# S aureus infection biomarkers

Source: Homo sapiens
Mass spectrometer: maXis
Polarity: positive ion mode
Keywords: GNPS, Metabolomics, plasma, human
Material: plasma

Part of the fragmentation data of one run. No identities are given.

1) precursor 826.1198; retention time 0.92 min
strong (>30%): 188.0694 622.0280
medium (5-30%): 189.0752 205.0965 623.0311
weak (<5%): 146.0593 540.0036 624.0218

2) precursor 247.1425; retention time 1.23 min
strong (>30%): 118.0629 144.0789 146.0593
medium (5-30%): 119.0705 142.0685 143.0708 147.0629 170.0599 188.0719 189.0708

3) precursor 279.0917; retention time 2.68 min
strong (>30%): 125.0035 126.0108 156.0130 160.0178 183.0324
medium (5-30%): 112.0388 138.0219 169.0175 182.0223 211.0201

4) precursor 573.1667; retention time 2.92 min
strong (>30%): 106.0636 174.0573 294.1205 307.1110 324.1355 349.1186 372.0973 389.1130 410.2175 430.1381

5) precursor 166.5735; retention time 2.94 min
strong (>30%): 135.0486 136.0547 148.0556 155.0584 161.0285 163.0680
medium (5-30%): 116.0471 128.0488 146.0409 148.0199

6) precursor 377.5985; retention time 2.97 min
strong (>30%): 114.0362 160.0424 216.0665
medium (5-30%): 201.0555 207.0651 217.0515 234.0780 241.0514 259.0591 349.1179

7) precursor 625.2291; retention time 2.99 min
strong (>30%): 622.0293 623.0325
medium (5-30%): 106.0644 477.9873 540.0039 558.0208
weak (<5%): 333.0904 393.9684 455.9882 475.9937

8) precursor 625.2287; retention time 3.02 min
strong (>30%): 622.0286 623.0297
medium (5-30%): 106.0644 333.0886 477.9905 540.0063 558.0175
weak (<5%): 248.1396 280.1282 393.9691

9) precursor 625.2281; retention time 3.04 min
strong (>30%): 622.0295 623.0320
medium (5-30%): 106.0649 393.9712 477.9894 540.0070 558.0148
weak (<5%): 333.0908 475.9931 541.0092

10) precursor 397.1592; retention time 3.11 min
strong (>30%): 397.1589
medium (5-30%): 160.0427 218.0893 361.1818
weak (<5%): 106.0612 159.0887 161.0458 182.0651 219.0595 219.1009

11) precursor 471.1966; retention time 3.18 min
strong (>30%): 471.1954
medium (5-30%): 435.2216
weak (<5%): 114.0383 156.0754 160.0422 259.1148 285.1295 361.1852 436.2313

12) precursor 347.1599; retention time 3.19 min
strong (>30%): 217.0235 239.1177 254.1166
medium (5-30%): 130.0501 160.0411 211.1220 218.0261 224.1045 240.1199 255.1181

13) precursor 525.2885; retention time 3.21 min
strong (>30%): 525.2854
medium (5-30%): 218.0922 271.1305 272.1305 298.1188 304.1104 315.1242 350.1156 487.1617
weak (<5%): 302.0957

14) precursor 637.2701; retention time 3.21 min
strong (>30%): 283.1068 323.1435
medium (5-30%): 130.0867 147.1125 225.1215 255.1117 284.1078 287.1244 324.1501 605.2462

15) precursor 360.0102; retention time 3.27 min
strong (>30%): 287.1396
medium (5-30%): 143.0793 200.1060 227.1169 228.1000 255.1144 256.1198 259.1338 288.1337 329.1507

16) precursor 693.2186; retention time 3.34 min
strong (>30%): 227.0482 461.1120 551.1448 552.1470
medium (5-30%): 175.0717 241.0634 277.0294 462.1124 503.1218 533.1311

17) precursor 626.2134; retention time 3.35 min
strong (>30%): 623.0309 624.0310
medium (5-30%): 106.0636 160.0418 189.0707 259.0742 264.0865 333.0887 478.9911 541.0121

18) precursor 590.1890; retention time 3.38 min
strong (>30%): 106.0643 352.1266 430.1045 468.2218
medium (5-30%): 270.1227 271.0679 315.1446 333.0922 353.1307 431.1075

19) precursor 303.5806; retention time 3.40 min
strong (>30%): 114.0364 160.0428 189.0536 207.0647
medium (5-30%): 106.0649 161.0435 171.0440 199.0386 217.0495 265.0493

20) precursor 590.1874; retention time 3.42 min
strong (>30%): 352.1261 430.1037 468.2211
medium (5-30%): 106.0650 270.1203 271.0693 315.1390 353.1286 431.1073 469.2246

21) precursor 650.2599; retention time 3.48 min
strong (>30%): 160.0429 286.1158 329.0715 349.1490 445.1660
medium (5-30%): 315.1411 330.0756 373.1464 488.1077 508.1833

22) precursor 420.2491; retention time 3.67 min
strong (>30%): 180.1010
medium (5-30%): 126.0900 143.0853 181.1054 241.0787 253.1079 299.1375
weak (<5%): 115.0492 253.0610 269.1262

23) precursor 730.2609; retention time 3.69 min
strong (>30%): 106.0660 201.0831 217.0614 306.1404 333.0887
medium (5-30%): 158.0817 160.0402 218.1129 334.0931 334.1342

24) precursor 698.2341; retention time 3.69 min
strong (>30%): 143.0809 160.0418 333.0902 376.0948
medium (5-30%): 132.0435 201.0652 259.0714 274.1168 334.0940 538.1487

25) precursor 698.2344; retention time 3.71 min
strong (>30%): 143.0814 160.0436 333.0925 376.1005
medium (5-30%): 132.0426 201.0663 259.0732 274.1189 334.0982 538.1509

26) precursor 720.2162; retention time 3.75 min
strong (>30%): 165.0628 358.0944 419.1075 500.1659 578.1411 579.1470
medium (5-30%): 166.0659 203.0546 420.1094 501.1715

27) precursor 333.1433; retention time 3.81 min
strong (>30%): 226.0750 241.0978 255.1145
medium (5-30%): 212.0941 213.1028 227.1186 229.1008 240.0907 242.1015 283.1087

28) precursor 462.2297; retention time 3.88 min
strong (>30%): 341.2101
medium (5-30%): 107.0846 173.0934 187.1099 205.1226 342.2148
weak (<5%): 169.1004 283.1664 323.2008 343.2129

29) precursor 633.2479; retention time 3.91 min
strong (>30%): 116.0692 143.0818 255.1126 301.1183
medium (5-30%): 160.0438 256.1154 283.1062 299.1372 302.1237 332.1202

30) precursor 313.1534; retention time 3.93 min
strong (>30%): 156.0767 212.0947 227.1168 255.1098
medium (5-30%): 210.0920 213.1034 226.1092 239.1182 240.0889 313.1547

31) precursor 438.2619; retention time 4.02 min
strong (>30%): 438.2600
medium (5-30%): 180.1009 297.1214 299.1360
weak (<5%): 124.0769 181.1091 214.0697 230.0846 305.1904 420.1834

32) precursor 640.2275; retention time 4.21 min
strong (>30%): 106.0649 160.0419 201.0837 333.0897
medium (5-30%): 130.0484 158.0799 264.0873 281.1119 306.1464 334.0899

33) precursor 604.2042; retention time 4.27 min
strong (>30%): 373.1466 445.1688 526.2264 527.2292
medium (5-30%): 223.0682 326.1476 328.1276 374.1473 494.1998 604.2014

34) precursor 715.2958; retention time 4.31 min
strong (>30%): 337.1151 369.1408
medium (5-30%): 338.1179 370.1451
weak (<5%): 339.1216

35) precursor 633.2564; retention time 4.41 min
strong (>30%): 345.1436
medium (5-30%): 180.1009 241.0982 269.1280 270.1129 271.1081 272.1135 329.1455 346.1477 347.1227

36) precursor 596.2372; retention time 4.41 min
strong (>30%): 106.0647 160.0426 215.1030 333.0890
medium (5-30%): 172.0961 178.0850 201.0655 206.0806 223.1063 259.0725

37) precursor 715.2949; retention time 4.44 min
strong (>30%): 337.1148 369.1413
medium (5-30%): 338.1185 370.1455
weak (<5%): 339.1242

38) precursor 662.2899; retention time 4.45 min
strong (>30%): 255.1114 315.1329
medium (5-30%): 241.0923 256.1140 283.1081 284.1081 313.1580 316.1364
weak (<5%): 227.1145 299.1382

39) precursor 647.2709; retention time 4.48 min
strong (>30%): 271.1072 283.1072 299.1375 313.1178 329.1494 331.1289
medium (5-30%): 253.0963 255.1112 300.1401 315.1341

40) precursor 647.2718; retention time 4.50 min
strong (>30%): 255.1129 283.1076 299.1028 299.1381 301.1174 313.1180 315.1312 329.1470 331.1292
medium (5-30%): 205.0974

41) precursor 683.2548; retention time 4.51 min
strong (>30%): 190.0829 192.1007 266.1013 315.0984 317.1123 333.1439
medium (5-30%): 264.0877 299.1028 301.1522 461.1541

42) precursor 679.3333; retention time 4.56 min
strong (>30%): 192.1013 266.1008
medium (5-30%): 194.1168 204.1000 264.0878 301.1525 303.1667 333.1475 343.1625 389.1733

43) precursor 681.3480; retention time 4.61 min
strong (>30%): 192.1018 266.1003
medium (5-30%): 193.1048 194.1184 204.1010 264.0870 301.1540 303.1695 317.1849 343.1653

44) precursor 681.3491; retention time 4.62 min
strong (>30%): 192.1012 266.1009
medium (5-30%): 194.1160 204.1014 264.0846 301.1536 303.1663 317.1836 343.1642 389.1705

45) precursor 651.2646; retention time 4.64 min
strong (>30%): 190.0865 255.1115 299.1391 301.1170 427.1476 445.1563 651.2664
medium (5-30%): 299.1046 302.1241 333.1423

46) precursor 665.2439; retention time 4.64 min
strong (>30%): 188.0689 205.0975 233.0895 297.1193 315.0967 315.1310
medium (5-30%): 291.0964 316.1376 622.0292 624.2765

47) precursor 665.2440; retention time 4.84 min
strong (>30%): 188.0705 205.0965 233.0907 315.0972 315.1329 425.1335 443.1432 511.1964 529.2062
medium (5-30%): 528.2005

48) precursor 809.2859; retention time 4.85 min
strong (>30%): 475.1694 809.2866
medium (5-30%): 241.1349 299.1346 369.1394 457.1612 476.1718 477.1747 587.1838 603.1802

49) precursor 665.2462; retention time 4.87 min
strong (>30%): 188.0710 205.0967 233.0916 315.0968 315.1318
medium (5-30%): 316.1344 425.1348 443.1425 511.1980 529.2062

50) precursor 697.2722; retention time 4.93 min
strong (>30%): 190.0860 191.0805 205.0959 329.1106 333.1434 475.1730
medium (5-30%): 315.1310 317.1151 330.1148 529.2109

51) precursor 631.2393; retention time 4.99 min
strong (>30%): 345.1444
medium (5-30%): 227.0819 241.0968 255.1115 269.0900 283.1071 299.1377 301.1198 346.1468 381.3139

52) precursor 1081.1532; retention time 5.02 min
strong (>30%): 159.0910 187.0854 313.2260 341.2207
medium (5-30%): 160.0956 314.2300 375.1667 455.2682 811.3702 1051.4403

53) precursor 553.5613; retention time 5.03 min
strong (>30%): 159.0913
medium (5-30%): 130.0650 132.0783 142.0661 146.0572 160.0907 167.0269 170.0594 187.0878 313.2234

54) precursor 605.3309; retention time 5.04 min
strong (>30%): 299.1361 478.2314 479.2353 480.2481 481.2521
medium (5-30%): 289.1504 300.1385 311.1389 406.2156 482.2487

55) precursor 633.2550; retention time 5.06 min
strong (>30%): 299.1381
medium (5-30%): 255.1118 283.1096 300.1406 301.1160 315.1332 427.1478 429.1634 455.3122 633.2531

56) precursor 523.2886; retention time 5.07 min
strong (>30%): 311.2371 329.2460
medium (5-30%): 147.1180 161.1333 215.1435 233.1550 247.1673 293.2282 330.2512 480.3518

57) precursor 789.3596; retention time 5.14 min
strong (>30%): 159.0913 313.2260
medium (5-30%): 130.0659 160.1006 184.0722 187.0834 188.0708 314.2325 341.2249 342.2310

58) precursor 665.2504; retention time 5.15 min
strong (>30%): 188.0698 299.1375 315.0954 315.1318
medium (5-30%): 190.0880 233.0904 255.1090 313.1543 316.1359 459.1743

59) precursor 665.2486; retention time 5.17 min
strong (>30%): 188.0695 233.0921 299.1369 315.0985 315.1307
medium (5-30%): 205.0963 283.1052 301.1186 313.1530 316.1384

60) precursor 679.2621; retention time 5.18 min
strong (>30%): 188.0688 205.0959 315.1314 329.1126
medium (5-30%): 115.0399 233.0906 299.1404 305.1130 315.1013 330.1186
